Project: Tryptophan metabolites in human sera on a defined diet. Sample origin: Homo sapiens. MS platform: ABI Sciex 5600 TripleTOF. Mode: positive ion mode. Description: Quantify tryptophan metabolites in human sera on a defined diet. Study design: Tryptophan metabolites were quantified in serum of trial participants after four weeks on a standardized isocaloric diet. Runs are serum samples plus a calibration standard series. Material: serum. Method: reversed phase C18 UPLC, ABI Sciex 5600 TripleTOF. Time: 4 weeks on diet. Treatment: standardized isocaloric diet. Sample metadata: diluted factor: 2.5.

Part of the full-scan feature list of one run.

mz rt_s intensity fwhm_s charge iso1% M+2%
301.108 1104 7.0e1 14 - - -
111.089 1104 6.0e1 18 - - -
158.169 1104 4.9e1 37 - - -
97.072 1104 4.6e1 32 - - -
323.184 1104 4.4e1 18 - - -
265.277 1106 5.9e2 9 - - -
339.329 1106 5.8e2 9 1 27 -
197.174 1106 5.0e2 14 - - -
179.161 1106 4.3e2 14 - - -
199.190 1106 2.8e2 14 - - -
153.178 1106 2.1e2 9 - - -
324.362 1106 1.9e2 23 - - -
419.365 1106 1.9e2 48 - - -
447.438 1106 1.7e2 53 - - -
352.212 1106 1.0e2 11 - - -
325.366 1106 9.9e1 11 - - -
123.127 1106 9.4e1 18 - - -
223.192 1106 8.0e1 23 - - -
137.145 1106 6.6e1 14 - - -
325.249 1109 6.2e2 9 - - -
225.209 1109 5.6e2 14 1 26 -
193.179 1109 5.5e2 14 1 14 -
211.191 1109 5.5e2 14 - - -
322.301 1109 5.3e2 21 2 37 -
207.196 1109 4.4e2 11 - - -
185.172 1109 4.4e2 11 - - -
183.156 1109 3.8e2 14 - - -
165.143 1109 3.4e2 11 - - -
111.126 1109 3.3e2 14 - - -
125.143 1109 3.2e2 11 - - -
171.155 1109 3.1e2 14 - - -
319.231 1109 3.0e2 14 - - -
139.161 1109 2.9e2 11 - - -
97.109 1109 2.8e2 11 - - -
430.429 1109 2.8e2 71 - - -
175.166 1109 2.6e2 14 - - -
181.177 1109 2.6e2 14 - - -
221.251 1109 2.5e2 16 - - -
169.139 1109 2.4e2 11 - - -
157.137 1109 2.3e2 11 - - -
189.182 1109 2.1e2 14 - - -
167.159 1109 2.0e2 16 - - -
163.164 1109 2.0e2 11 - - -
161.148 1109 1.9e2 9 - - -
143.120 1109 1.9e2 9 - - -
95.093 1109 1.8e2 23 - - -
151.126 1109 1.8e2 16 - - -
149.147 1109 1.8e2 16 - - -
109.110 1109 1.4e2 25 - - -
153.142 1109 1.4e2 21 - - -
147.130 1109 1.4e2 14 - - -
133.113 1109 1.4e2 14 - - -
139.124 1109 1.3e2 16 - - -
165.179 1109 1.2e2 11 - - -
442.361 1109 1.2e2 23 - - -
357.190 1109 1.1e2 25 - - -
121.111 1109 1.1e2 32 - - -
135.129 1109 1.0e2 16 - - -
81.076 1109 8.8e1 18 - - -
83.092 1109 8.5e1 9 - - -
164.161 1109 7.9e1 28 - - -
350.291 1109 7.6e1 18 - - -
123.092 1109 7.2e1 51 - - -
183.194 1109 6.0e1 9 - - -
141.105 1109 6.0e1 14 - - -
365.239 1109 5.2e1 16 - - -
384.371 1111 5.0e2 136 2 47 -
371.863 1111 3.6e2 64 - - -
429.368 1111 1.1e2 21 - - -
447.396 1111 1.1e2 48 - - -
473.411 1111 1.0e2 16 - - -
385.352 1111 9.9e1 18 - - -
297.276 1111 9.8e1 32 - - -
356.835 1111 6.4e1 28 - - -
227.223 1111 6.0e1 25 - - -
371.142 1111 5.4e1 37 - - -
283.314 1113 2.7e2 21 - - -
300.181 1113 1.1e2 14 - - -
199.115 1113 9.4e1 60 - - -
315.209 1113 8.6e1 18 - - -
327.245 1113 6.9e1 23 - - -
229.170 1113 5.2e1 18 - - -
372.312 1113 5.1e1 16 - - -
240.227 1113 4.7e1 14 - - -
436.395 1116 1.7e2 30 - - -
479.392 1116 1.6e2 11 - - -
299.291 1116 1.2e2 60 - - -
493.450 1116 1.1e2 11 - - -
341.341 1116 9.9e1 16 - - -
469.420 1116 9.8e1 30 - - -
420.368 1116 8.4e1 41 - - -
203.201 1116 7.6e1 21 - - -
354.343 1116 7.4e1 16 - - -
220.205 1116 7.2e1 25 - - -
242.310 1116 6.8e1 25 - - -
169.102 1116 6.1e1 18 - - -
467.428 1118 1.9e2 16 - - -
421.381 1118 1.3e2 23 - - -
397.383 1118 1.2e2 14 - - -
171.117 1118 1.2e2 21 - - -
435.432 1118 1.0e2 46 - - -
377.422 1118 9.6e1 34 - - -
367.381 1118 9.6e1 30 - - -
221.175 1118 9.5e1 18 - - -
425.834 1118 8.8e1 16 - - -
341.309 1118 8.6e1 41 - - -
188.073 1118 7.8e1 83 - - -
403.366 1118 7.5e1 18 - - -
178.177 1118 6.6e1 32 - - -
417.422 1118 5.1e1 21 - - -
209.139 1118 4.8e1 18 - - -
384.338 1118 4.3e1 18 - - -
67.033 1122 6.3e2 80 - - -
308.329 1122 5.1e2 18 - - -
429.424 1122 3.9e2 53 - - -
395.435 1122 3.2e2 28 1 30 -
489.418 1122 1.8e2 39 - - -
449.416 1122 1.3e2 32 - - -
401.388 1122 1.1e2 18 - - -
495.463 1122 1.1e2 28 - - -
413.373 1122 1.0e2 11 - - -
447.435 1122 8.7e1 37 - - -
280.194 1122 6.7e1 23 - - -
323.186 1122 5.2e1 16 - - -
109.092 1122 4.3e1 23 - - -
432.442 1125 1.8e2 80 - - -
406.383 1125 1.3e2 16 - - -
463.394 1125 1.3e2 53 - - -
433.419 1125 1.1e2 14 - - -
351.289 1125 6.0e1 21 - - -
427.292 1125 5.5e1 21 - - -
157.099 1127 4.8e1 21 - - -
443.387 1129 1.3e2 7 - - -
383.336 1129 8.2e1 9 - - -
381.323 1129 7.7e1 25 - - -
284.323 1129 7.1e1 16 - - -
391.820 1132 2.0e2 23 - - -
349.224 1132 1.6e2 60 - - -
350.338 1132 1.4e2 28 - - -
221.177 1132 1.2e2 14 - - -
275.195 1132 9.2e1 11 - - -
359.335 1132 8.1e1 30 - - -
213.131 1132 6.6e1 11 - - -
280.295 1132 6.5e1 25 - - -
390.371 1132 4.4e1 18 - - -
102.136 1132 3.5e1 18 - - -
473.404 1134 1.7e2 16 - - -
437.412 1134 1.5e2 9 - - -
167.050 1134 1.3e2 21 - - -
313.308 1134 9.6e1 16 - - -
193.141 1134 8.5e1 51 - - -
273.198 1134 8.3e1 44 - - -
171.095 1134 7.5e1 28 - - -
153.106 1134 5.0e1 64 - - -
90.514 1136 1.0e2 16 - - -
487.415 1136 1.0e2 25 - - -
223.191 1136 9.9e1 23 - - -
422.816 1136 8.0e1 28 2 75 -
355.147 1136 6.9e1 25 - - -
155.121 1136 6.7e1 23 - - -
371.809 1136 5.9e1 16 - - -
405.417 1136 5.7e1 16 - - -
343.231 1136 5.7e1 18 - - -
421.807 1136 5.0e1 16 - - -
383.341 1139 1.4e2 14 - - -
445.419 1139 6.2e1 23 - - -
295.257 1139 4.6e1 18 - - -
54.035 1141 1.6e2 14 - - -
372.793 1141 1.3e2 18 - - -
393.344 1141 1.3e2 16 - - -
424.325 1141 1.2e2 16 - - -
297.312 1141 1.0e2 21 - - -
385.360 1141 9.4e1 14 - - -
215.148 1141 8.4e1 21 - - -
115.103 1141 4.7e1 25 - - -
262.283 1143 3.3e2 14 - - -
321.247 1143 1.7e2 18 - - -
356.336 1143 1.5e2 18 - - -
351.218 1143 9.7e1 28 - - -
239.264 1143 9.0e1 30 - - -
301.177 1143 9.0e1 30 - - -
303.252 1143 8.6e1 11 - - -
241.277 1143 8.6e1 16 - - -
359.360 1143 7.4e1 9 - - -
338.211 1143 7.2e1 11 - - -
431.439 1145 5.7e2 71 - - -
250.206 1145 5.0e2 11 - - -
211.191 1145 5.0e2 9 1 16 -
221.198 1145 4.1e2 11 - - -
208.191 1145 3.9e2 11 - - -
173.149 1145 3.8e2 11 - - -
244.217 1145 3.7e2 11 - - -
296.328 1145 3.7e2 16 - - -
193.179 1145 3.7e2 9 - - -
191.163 1145 3.2e2 11 - - -
379.290 1145 3.2e2 16 2 72 -
266.203 1145 3.0e2 16 - - -
198.205 1145 2.8e2 9 - - -
390.814 1145 2.4e2 23 - - -
362.346 1145 2.3e2 14 - - -
175.166 1145 2.1e2 11 - - -
192.167 1145 1.4e2 9 - - -
163.164 1145 1.4e2 11 - - -
144.010 1145 1.1e2 39 - - -
436.832 1145 8.2e1 18 - - -
329.308 1145 8.1e1 25 - - -
307.274 1145 7.3e1 14 - - -
311.184 1145 7.0e1 9 - - -
241.279 1145 6.5e1 69 - - -
97.961 1145 6.3e1 78 - - -
107.094 1145 6.3e1 28 - - -
185.133 1145 6.2e1 78 - - -
255.260 1145 6.1e1 37 - - -
97.108 1145 6.0e1 30 - - -
395.211 1145 5.9e1 16 - - -
145.968 1145 5.7e1 32 - - -
52.008 1145 5.6e1 30 - - -
81.527 1145 5.4e1 18 - - -
81.075 1145 5.2e1 46 - - -
350.838 1145 4.4e1 14 - - -
111.089 1145 4.1e1 21 - - -
398.809 1148 5.3e2 23 2 66 -
351.325 1148 4.2e2 23 2 49 -
409.804 1148 4.0e2 18 2 36 -
410.811 1148 3.5e2 23 2 68 -
391.827 1148 3.4e2 21 - - -
403.826 1148 3.2e2 16 2 74 -
362.312 1148 2.8e2 21 2 67 -
424.331 1148 2.4e2 9 - - -
380.291 1148 2.0e2 14 - - -
368.358 1148 1.9e2 11 - - -
397.802 1148 1.8e2 23 2 74 -
423.820 1148 1.6e2 18 - - -
445.373 1148 1.6e2 9 - - -
256.291 1148 1.4e2 11 - - -
321.288 1148 1.4e2 14 - - -
401.812 1148 1.2e2 16 - - -
314.283 1148 1.1e2 16 - - -
378.287 1148 9.3e1 25 - - -
433.817 1148 8.0e1 11 - - -
345.253 1148 7.9e1 11 - - -
237.133 1148 7.0e1 23 - - -
382.283 1148 6.6e1 11 - - -
317.142 1148 6.3e1 11 - - -
325.248 1148 5.6e1 18 - - -
129.079 1150 6.6e1 23 - - -
125.976 1150 5.0e1 18 - - -
93.077 1150 4.0e1 21 - - -
283.309 1152 8.5e1 16 - - -
105.963 1155 5.0e1 41 - - -
336.168 1159 8.2e1 46 - - -
140.081 1159 7.9e1 16 - - -
301.109 1159 3.9e1 32 - - -
53.016 1164 3.3e2 117 - - -
145.049 1164 1.1e2 41 - - -
162.067 1164 3.8e1 23 - - -
132.014 1166 5.8e2 9 - - -
335.166 1166 4.6e2 9 - - -
236.965 1166 4.1e2 37 - - -
126.970 1166 3.3e2 14 - - -
182.980 1166 3.0e2 11 - - -
81.943 1166 3.0e2 11 - - -
125.996 1166 2.0e2 11 - - -
121.037 1166 1.5e2 11 - - -
103.964 1166 1.4e2 23 - - -
153.068 1166 1.1e2 9 - - -
236.195 1166 9.1e1 23 - - -
177.072 1168 5.5e1 28 - - -
279.187 1173 6.5e1 23 - - -
85.947 1173 5.7e1 48 - - -
158.169 1173 4.7e1 48 - - -
88.021 1173 4.2e1 28 - - -
81.058 1173 2.9e1 18 - - -
60.084 1173 2.4e1 18 - - -
104.017 1175 3.7e2 30 - - -
102.021 1175 3.6e2 30 - - -
84.966 1175 3.0e2 34 - - -
116.986 1175 2.7e2 28 - - -
122.975 1175 2.1e2 32 - - -
173.096 1175 1.9e2 138 - - -
117.969 1175 1.5e2 14 - - -
247.919 1175 1.5e2 14 - - -
147.037 1175 1.3e2 28 - - -
133.040 1175 1.3e2 14 - - -
393.345 1175 1.3e2 14 - - -
194.137 1175 1.2e2 32 - - -
133.941 1175 1.1e2 28 - - -
107.000 1175 1.1e2 18 - - -
171.115 1175 9.8e1 14 - - -
201.907 1175 9.0e1 23 - - -
158.096 1175 8.9e1 18 - - -
197.932 1175 8.3e1 18 - - -
182.004 1175 7.6e1 34 - - -
131.961 1175 7.3e1 25 - - -
108.970 1175 7.3e1 39 - - -
99.956 1175 7.1e1 21 - - -
180.007 1175 6.9e1 14 - - -
186.001 1175 6.5e1 16 - - -
119.099 1175 6.0e1 21 - - -
155.098 1175 5.9e1 25 - - -
88.988 1175 5.6e1 30 - - -
135.055 1175 5.5e1 18 - - -
209.114 1175 4.6e1 14 - - -
233.931 1175 3.6e1 14 - - -
192.959 1178 8.6e1 25 - - -
60.990 1178 7.8e1 34 - - -
158.018 1180 4.1e2 30 - - -
130.019 1182 1.4e2 30 - - -
184.979 1182 3.6e1 18 - - -
84.950 1182 2.9e1 34 - - -
220.135 1185 2.4e2 23 - - -
142.979 1185 1.5e2 25 - - -
129.065 1185 1.5e2 11 - - -
215.995 1185 1.3e2 9 - - -
141.002 1185 1.3e2 23 - - -
153.143 1185 1.0e2 11 - - -
85.001 1185 3.9e1 30 - - -
246.888 1187 1.3e2 14 - - -
355.150 1187 1.2e2 11 - - -
358.242 1187 1.2e2 21 - - -
371.357 1187 9.7e1 16 - - -
245.922 1187 9.6e1 14 - - -
220.202 1187 8.8e1 14 - - -
371.144 1187 8.6e1 23 - - -
226.934 1187 6.1e1 23 - - -
143.947 1187 5.7e1 23 - - -
135.938 1187 5.4e1 23 - - -
199.190 1187 5.2e1 25 - - -
248.957 1187 5.0e1 23 - - -
102.100 1187 4.4e1 34 - - -
95.980 1187 3.2e1 23 - - -
100.119 1187 3.0e1 14 - - -
90.910 1187 2.9e1 18 - - -
131.941 1189 1.4e2 32 - - -
223.931 1189 1.4e2 14 - - -
217.882 1189 7.6e1 16 - - -
221.177 1189 5.8e1 14 - - -
132.077 1189 5.7e1 23 - - -
129.965 1189 4.5e1 23 - - -
